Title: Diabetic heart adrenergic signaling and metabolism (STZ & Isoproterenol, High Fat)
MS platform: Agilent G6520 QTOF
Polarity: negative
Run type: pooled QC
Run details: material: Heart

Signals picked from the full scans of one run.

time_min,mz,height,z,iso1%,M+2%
20.72,354.835,1.5e3,-,-,-
20.72,603.938,9.9e2,-,-,-
20.74,476.809,1.2e3,1,34,61
20.74,297.857,9.9e2,-,-,-
20.75,330.882,2.5e3,-,-,-
20.75,260.899,1.4e3,-,-,-
20.75,274.868,1.1e3,-,-,-
20.75,505.240,1.1e3,-,-,-
20.77,295.867,1.1e3,-,-,-
20.77,178.878,1.0e3,-,-,-
20.78,372.841,3.2e3,-,-,-
20.78,338.871,1.8e3,-,-,-
20.80,330.886,2.2e3,-,-,-
20.80,432.807,1.6e3,-,-,-
20.80,276.871,1.1e3,-,-,-
20.80,283.250,1.0e3,-,-,-
20.80,560.048,8.6e2,-,-,-
20.82,390.851,2.8e3,-,-,-
20.82,134.888,1.3e3,-,-,-
20.83,235.902,1.9e3,-,-,-
20.83,373.842,9.0e2,-,-,-
20.87,262.993,3.0e3,1,25,21
20.87,292.074,1.3e3,-,-,-
20.88,384.952,9.2e2,-,-,-
20.92,330.882,2.2e3,-,-,-
20.93,449.273,9.0e2,-,-,-
20.95,233.911,1.8e3,-,-,-
20.97,210.922,1.2e3,-,-,-
20.97,196.902,1.2e3,-,-,-
20.97,138.932,1.1e3,-,-,-
20.97,128.027,9.2e2,-,-,-
20.98,350.845,9.3e2,-,-,-
21.00,134.886,1.2e3,-,-,-
21.00,260.993,1.2e3,-,-,-
21.03,196.898,1.5e3,-,-,-
21.05,156.932,1.1e3,-,-,-
21.07,307.065,9.6e2,-,-,-
21.07,580.022,9.2e2,-,-,-
21.08,234.909,4.2e3,-,-,-
21.10,112.930,1.3e3,-,-,-
21.15,294.874,1.1e3,-,-,-
21.15,259.906,9.4e2,-,-,-
21.17,292.878,3.3e3,-,-,-
21.17,214.904,1.9e3,-,-,-
21.18,208.924,4.3e3,-,-,-
21.18,310.888,1.8e3,1,35,-
21.18,332.842,8.9e2,-,-,-
21.20,487.264,1.4e3,-,-,-
21.20,155.938,1.2e3,-,-,-
21.22,476.075,2.3e3,1,25,-
21.23,364.874,1.7e3,1,24,54
21.23,461.253,1.3e3,1,42,43
21.25,407.263,2.4e3,-,-,-
21.27,233.912,3.7e3,-,-,-
21.27,288.898,3.3e3,-,-,-
21.27,210.920,2.0e3,-,-,-
21.27,580.025,1.3e3,-,-,-
21.27,259.908,9.9e2,-,-,-
21.32,358.109,2.9e3,-,-,-
21.32,509.073,2.5e3,-,-,-
21.32,396.847,1.4e3,-,-,-
21.33,344.096,2.2e3,-,-,-
21.33,247.044,2.2e3,-,-,-
21.33,261.060,1.7e3,-,-,-
21.33,372.123,1.0e3,-,-,-
21.35,350.845,3.1e3,1,31,-
21.35,196.895,2.3e3,-,-,-
21.35,419.994,1.6e3,-,-,-
21.35,116.954,1.3e3,-,-,-
21.35,159.883,1.1e3,-,-,-
21.37,176.886,4.8e3,-,-,-
21.37,134.887,4.7e3,-,-,-
21.37,116.922,4.2e3,-,-,-
21.37,195.896,3.9e3,-,-,-
21.37,399.989,1.8e3,-,-,-
21.37,440.011,1.7e3,-,-,-
21.37,192.901,1.4e3,-,-,-
21.37,725.076,1.0e3,-,-,-
21.40,732.052,3.0e3,-,-,-
21.40,405.989,1.2e3,-,-,-
21.40,748.023,1.1e3,-,-,-
21.41,747.297,2.5e3,1,40,16
21.43,426.977,2.6e3,-,-,-
21.43,371.010,1.4e3,-,-,-
21.43,1058.102,9.9e2,1,56,-
21.45,466.974,2.3e3,1,25,-
21.45,386.980,1.5e3,-,-,-
21.45,344.981,8.6e2,-,-,-
21.46,444.994,4.4e3,-,-,-
21.46,267.061,2.0e3,-,-,-
21.46,588.936,1.4e3,-,-,-
21.46,428.959,1.4e3,-,-,-
21.46,1103.035,1.1e3,-,-,-
21.48,528.970,1.6e3,-,-,-
21.50,450.996,4.1e3,-,-,-
21.50,504.972,4.1e3,-,-,-
21.50,510.960,2.3e3,-,-,-
21.50,442.936,1.8e3,1,21,-
21.51,563.940,1.9e3,-,-,-
21.51,639.106,1.7e3,-,-,-
21.51,96.963,1.6e3,-,-,-
21.51,776.998,1.5e3,-,-,-
21.51,420.954,1.3e3,-,-,-
21.53,390.988,3.0e3,1,15,-
21.53,577.037,2.4e3,-,-,-
21.53,1087.063,2.0e3,1,37,-
21.53,150.971,2.0e3,-,-,-
21.53,350.033,1.7e3,-,-,-
21.53,234.906,1.5e3,-,-,-
21.53,484.962,1.5e3,-,-,-
21.53,640.914,1.5e3,-,-,-
21.53,192.980,1.5e3,-,-,-
21.53,564.937,1.3e3,1,36,-
21.53,373.020,1.2e3,-,-,-
21.53,737.015,1.0e3,-,-,-
21.53,449.996,9.8e2,-,-,-
21.55,739.024,4.8e3,1,31,10
21.55,426.983,3.3e3,1,15,-
21.55,1081.054,1.5e3,1,51,-
21.55,735.018,9.1e2,-,-,-
21.56,755.012,3.8e3,1,37,-
21.56,719.028,2.0e3,-,-,-
21.56,78.954,1.2e3,-,-,-
21.56,505.971,9.0e2,-,-,-
21.58,703.048,1.7e3,-,-,-
21.58,658.925,1.6e3,1,44,-
21.58,138.972,1.6e3,-,-,-
21.60,426.975,3.3e3,1,15,-
21.61,255.222,1.4e3,-,-,-
21.61,432.987,1.3e3,-,-,-
21.63,761.005,9.7e2,-,-,-
21.70,135.886,2.1e3,-,-,-
21.70,524.925,1.8e3,-,-,-
21.70,136.025,8.5e2,-,-,-
21.71,196.894,4.6e3,-,-,-
21.71,274.868,3.7e3,1,20,-
21.71,428.818,1.3e3,1,31,26
21.71,132.892,9.1e2,-,-,-
21.73,192.901,2.7e3,-,-,-
21.73,159.883,2.1e3,-,-,-
21.73,117.922,8.7e2,-,-,-
21.75,178.880,1.8e3,-,-,-
21.75,270.877,1.6e3,-,-,-
21.76,177.886,1.8e3,-,-,-
21.76,352.841,1.7e3,-,-,-
21.80,357.067,2.3e3,-,-,-
21.83,637.091,2.2e3,-,-,-
21.85,303.071,2.6e3,-,-,-
21.85,114.997,1.6e3,-,-,-
21.85,279.998,1.5e3,-,-,-
21.85,173.048,1.3e3,-,-,-
21.85,388.978,1.3e3,-,-,-
21.85,389.061,1.2e3,-,-,-
21.86,132.022,4.1e3,-,-,-
21.86,168.021,2.8e3,-,-,-
21.86,202.023,1.8e3,-,-,-
21.86,646.090,1.7e3,-,-,-
21.86,457.087,1.7e3,1,21,-
21.86,285.062,1.3e3,-,-,-
21.88,311.035,1.9e3,-,-,-
21.88,227.056,1.6e3,-,-,-
21.88,96.002,1.3e3,-,-,-
21.88,325.091,1.2e3,-,-,-
21.88,128.027,1.1e3,-,-,-
21.90,397.985,1.3e3,-,-,-
21.90,116.953,1.2e3,-,-,-
21.90,422.070,1.0e3,-,-,-
21.90,369.547,9.9e2,-,-,-
21.91,684.113,2.7e3,1,27,-
21.91,397.979,1.4e3,-,-,-
21.91,233.049,9.5e2,-,-,-
21.91,704.090,8.5e2,-,-,-
21.93,513.971,1.6e3,-,-,-
21.96,686.099,1.3e3,-,-,-
21.98,189.030,1.7e3,-,-,-
21.98,219.040,1.5e3,-,-,-
22.00,210.920,1.8e3,-,-,-
22.00,203.045,1.0e3,-,-,-
22.00,124.000,9.7e2,-,-,-
22.01,205.024,3.5e3,-,-,-
22.01,275.006,2.5e3,-,-,-
22.03,311.892,8.6e2,-,-,-
22.05,665.043,4.9e3,1,30,11
22.05,208.923,3.4e3,-,-,-
22.05,687.022,1.0e3,-,-,-
22.05,293.877,8.8e2,-,-,-
22.06,214.903,1.7e3,-,-,-
22.06,332.015,1.3e3,-,-,-
22.08,312.892,1.7e3,-,-,-
22.08,461.252,1.2e3,-,-,-
22.09,257.911,1.3e3,-,-,-
22.11,233.912,3.7e3,-,-,-
22.11,234.910,3.1e3,-,-,-
22.13,157.004,2.1e3,-,-,-
22.13,364.873,1.7e3,1,26,-
22.13,335.884,1.1e3,-,-,-
22.14,343.981,3.6e3,1,15,-
22.14,288.897,3.1e3,-,-,-
22.14,292.877,3.1e3,-,-,-
22.14,310.888,1.8e3,-,-,-
22.16,579.005,2.8e3,-,-,-
22.16,176.886,1.0e3,-,-,-
22.18,337.884,1.0e3,-,-,-
22.18,240.993,9.2e2,-,-,-
22.19,117.011,1.6e3,-,-,-
22.19,116.955,1.5e3,-,-,-
22.19,257.914,1.0e3,-,-,-
22.23,386.967,2.3e3,-,-,-
22.23,308.994,2.2e3,-,-,-
22.23,125.017,1.3e3,-,-,-
22.23,661.050,1.1e3,-,-,-
22.24,210.981,1.5e3,-,-,-
22.26,619.996,3.9e3,1,29,8
22.28,764.021,1.6e3,-,-,-
22.28,156.940,9.1e2,-,-,-
22.29,378.975,3.7e3,-,-,-
22.33,425.075,2.1e3,1,30,-
22.33,154.986,2.0e3,-,-,-
22.33,248.965,9.9e2,-,-,-
22.36,212.990,2.5e3,-,-,-
22.36,300.001,1.1e3,-,-,-
22.38,300.999,3.3e3,-,-,-
22.38,67.014,1.4e3,-,-,-
22.38,377.977,1.2e3,-,-,-
22.39,116.018,4.4e3,-,-,-
22.39,112.005,2.9e3,-,-,-
22.39,85.024,2.9e3,-,-,-
22.39,134.028,1.1e3,-,-,-
22.39,286.907,9.6e2,-,-,-
22.41,147.021,3.7e3,-,-,-
22.41,87.003,2.4e3,-,-,-
22.41,198.944,2.2e3,-,-,-
22.41,410.065,1.3e3,-,-,-
22.41,1121.984,8.6e2,-,-,-
22.43,411.060,4.9e3,1,21,16
22.44,374.954,4.7e3,1,20,-
22.46,194.926,1.2e3,-,-,-
22.48,449.934,1.8e3,-,-,-
22.48,229.000,1.6e3,-,-,-
22.49,184.976,2.1e3,-,-,-
22.51,528.904,1.4e3,1,43,20
22.51,279.219,1.1e3,-,-,-
22.58,198.946,1.8e3,-,-,-
22.59,335.890,8.9e2,-,-,-
22.61,196.965,4.7e3,-,-,-
22.61,152.976,2.0e3,-,-,-
22.68,194.900,2.4e3,-,-,-
22.69,324.932,9.9e2,-,-,-
22.71,168.981,1.9e3,-,-,-
22.72,156.937,1.0e3,-,-,-
22.77,210.920,2.2e3,-,-,-
22.77,230.904,9.4e2,-,-,-
22.84,116.922,8.7e2,-,-,-
22.84,370.853,8.6e2,-,-,-
22.86,338.880,1.0e3,-,-,-
22.87,272.870,2.8e3,-,-,-
22.87,259.908,1.3e3,-,-,-
22.89,194.898,2.8e3,-,-,-
22.89,364.874,1.8e3,-,-,-
22.89,352.843,9.3e2,-,-,-
22.96,440.855,1.0e3,-,-,-
22.96,281.234,9.8e2,-,-,-
22.99,260.906,1.0e3,-,-,-
23.01,196.894,1.8e3,-,-,-
23.06,168.973,4.2e3,-,-,-
23.06,402.896,2.0e3,-,-,-
23.06,150.963,1.9e3,-,-,-
23.06,246.946,1.3e3,-,-,-
23.06,166.965,1.1e3,-,-,-
23.06,480.874,9.9e2,-,-,-
23.07,324.922,4.2e3,-,-,-
23.07,78.954,2.4e3,-,-,-
23.07,402.969,9.0e2,-,-,-
23.09,228.937,1.2e3,-,-,-
23.14,116.955,1.3e3,-,-,-
23.16,194.901,2.8e3,-,-,-
23.16,259.912,1.3e3,-,-,-
23.16,1112.950,1.1e3,1,30,-
23.31,407.262,9.0e2,-,-,-
23.34,418.093,2.3e3,-,-,-
23.34,338.883,1.0e3,-,-,-
23.34,311.897,8.8e2,-,-,-
23.39,310.888,2.5e3,-,-,-
23.39,352.839,8.5e2,-,-,-
23.42,337.884,1.5e3,-,-,-
23.44,260.905,1.3e3,-,-,-
23.44,366.871,9.4e2,-,-,-
23.45,983.966,1.1e3,-,-,-
23.45,293.878,9.9e2,-,-,-
23.49,257.914,1.8e3,-,-,-
23.50,287.899,1.4e3,-,-,-
23.55,279.219,1.2e3,-,-,-
23.57,983.974,9.3e2,-,-,-
23.60,233.032,9.1e2,-,-,-
23.65,350.843,9.8e2,-,-,-
23.67,294.879,8.6e2,-,-,-
23.69,259.909,1.5e3,-,-,-
23.69,281.234,1.0e3,-,-,-
23.70,332.843,8.7e2,-,-,-
23.72,398.994,8.9e2,-,-,-
23.72,330.904,8.6e2,-,-,-
23.74,198.944,2.2e3,-,-,-
23.75,366.877,8.7e2,-,-,-
23.84,299.991,1.5e3,-,-,-
23.87,306.063,2.4e3,1,17,-
23.87,559.047,1.2e3,-,-,-
23.89,463.959,2.5e3,1,21,14
23.89,581.953,1.9e3,-,-,-
23.89,485.957,1.1e3,-,-,-
23.89,505.953,1.1e3,-,-,-
23.89,195.896,8.5e2,-,-,-
23.90,262.992,4.3e3,1,16,-
23.90,346.040,2.0e3,-,-,-
23.90,341.982,1.2e3,-,-,-
23.90,450.930,1.0e3,-,-,-
23.90,456.814,9.5e2,-,-,-
23.92,396.848,3.5e3,1,34,27
23.92,474.823,2.0e3,1,29,-
23.92,407.994,1.5e3,-,-,-
23.92,534.789,1.1e3,1,45,-
23.92,603.938,9.9e2,-,-,-
23.94,503.980,3.2e3,1,23,-
23.94,291.070,2.6e3,-,-,-
23.94,194.924,1.9e3,-,-,-
23.94,525.959,9.9e2,-,-,-
23.94,330.897,9.5e2,-,-,-
23.95,344.986,3.1e3,-,-,-
23.95,469.965,1.3e3,-,-,-
23.95,483.958,1.1e3,-,-,-
23.95,158.918,9.6e2,-,-,-
23.99,194.896,2.6e3,-,-,-
23.99,228.999,1.4e3,-,-,-
24.00,344.990,4.5e3,-,-,-
24.00,283.252,9.0e2,-,-,-
24.00,1040.003,8.5e2,-,-,-
24.02,360.955,2.2e3,-,-,-
24.03,338.881,9.9e2,-,-,-
24.03,341.985,9.0e2,-,-,-
24.18,194.909,1.9e3,-,-,-
24.18,287.898,1.2e3,-,-,-
24.22,294.876,9.0e2,-,-,-
24.23,314.891,1.1e3,-,-,-
24.23,366.873,9.4e2,-,-,-
24.28,311.892,1.1e3,-,-,-
24.28,330.902,9.6e2,-,-,-
24.33,259.910,1.3e3,-,-,-
24.35,318.871,9.5e2,-,-,-
24.37,176.035,8.9e2,-,-,-
24.43,294.874,1.2e3,-,-,-
24.43,281.236,9.7e2,-,-,-
24.45,352.843,1.4e3,-,-,-
24.45,329.474,1.3e3,-,-,-
24.45,347.483,9.4e2,-,-,-
24.47,312.486,2.1e3,-,-,-
24.47,176.038,8.5e2,-,-,-
24.48,290.484,3.9e3,2,41,-
24.48,346.040,3.3e3,-,-,-
24.48,172.515,3.0e3,-,-,-
24.48,599.988,2.3e3,1,28,18
24.48,266.076,2.3e3,-,-,-
24.48,293.879,1.4e3,-,-,-
24.48,377.463,1.1e3,-,-,-
24.48,312.983,9.7e2,-,-,-
24.48,238.509,9.5e2,-,-,-
24.48,347.480,8.8e2,-,-,-
24.50,500.002,3.3e3,-,-,-
24.50,206.057,3.2e3,-,-,-
24.50,581.977,2.5e3,1,30,-
24.50,506.009,1.6e3,-,-,-
24.50,116.956,1.6e3,-,-,-
24.50,562.002,1.2e3,-,-,-
24.50,342.469,1.2e3,2,68,-
24.50,504.001,9.9e2,-,-,-
24.50,418.059,9.1e2,-,-,-
24.50,210.987,8.7e2,-,-,-
24.52,299.488,3.1e3,-,-,-
24.52,338.476,2.9e3,2,51,-
24.52,251.496,1.4e3,-,-,-
24.52,78.953,1.2e3,-,-,-
24.52,677.962,1.2e3,1,35,-
24.52,370.852,1.1e3,-,-,-
24.52,442.049,1.0e3,1,29,-
24.52,250.045,1.0e3,-,-,-
24.52,566.018,8.5e2,-,-,-
24.53,138.932,1.2e3,-,-,-
24.55,382.083,2.9e3,-,-,-
24.55,269.506,2.9e3,-,-,-
24.55,329.468,1.2e3,-,-,-
24.55,625.983,9.3e2,-,-,-
24.57,274.868,1.6e3,-,-,-
24.57,114.997,8.9e2,-,-,-
24.57,162.069,8.7e2,-,-,-
24.58,281.235,9.9e2,-,-,-
24.60,283.250,9.0e2,-,-,-
24.65,194.910,1.9e3,-,-,-
24.65,294.876,1.0e3,-,-,-
24.70,283.248,9.0e2,-,-,-
24.71,173.948,2.0e3,-,-,-
24.75,366.874,9.5e2,-,-,-
24.75,230.905,9.3e2,-,-,-
